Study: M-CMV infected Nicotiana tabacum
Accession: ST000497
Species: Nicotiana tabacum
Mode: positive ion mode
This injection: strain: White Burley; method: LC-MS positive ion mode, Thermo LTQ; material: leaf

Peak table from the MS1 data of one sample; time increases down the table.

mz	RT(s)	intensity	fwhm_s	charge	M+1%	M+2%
229.2	160	2.6e4	2	-	-	-
622.2	160	2.5e4	2	-	-	-
389.4	160	2.2e4	4	-	-	-
453.3	160	2.2e4	2	-	-	-
319.0	160	2.1e4	2	-	-	-
456.9	160	1.7e4	2	-	-	-
755.5	160	1.3e4	2	-	-	-
621.3	160	1.3e4	2	-	-	-
320.1	160	1.1e4	4	-	-	-
150.2	160	4.5e4	9	-	-	-
82.8	160	2.3e4	4	-	-	-
596.4	160	1.7e4	2	1	54	-
422.4	160	1.7e4	3	-	-	-
423.3	160	1.3e4	3	-	-	-
476.4	160	1.1e4	3	-	-	-
333.3	161	4.2e4	2	-	-	-
499.1	161	3.3e4	2	-	-	-
318.3	161	1.4e4	5	-	-	-
285.2	161	1.4e4	3	-	-	-
500.4	161	1.3e4	3	-	-	-
245.2	161	2.2e4	3	-	-	-
303.5	161	2.1e4	5	-	-	-
302.2	161	1.9e4	7	-	-	-
316.1	161	1.8e4	2	-	-	-
347.4	162	5.7e4	2	1	36	-
357.4	162	4.9e4	2	-	-	-
227.2	162	4.5e4	2	-	-	-
174.1	162	4.3e4	2	-	-	-
713.6	162	2.4e4	2	-	-	-
179.2	162	1.2e4	5	-	-	-
702.0	162	2.2e4	1	-	-	-
407.2	162	1.8e4	2	-	-	-
707.4	162	1.2e4	2	1	43	-
211.2	162	1.1e4	5	-	-	-
447.4	162	1.1e4	3	-	-	-
195.2	163	3.6e4	5	-	-	-
295.2	163	1.4e4	6	-	-	-
156.1	163	5.2e4	2	-	-	-
158.1	163	3.1e4	3	-	-	-
246.2	163	1.5e4	4	-	-	-
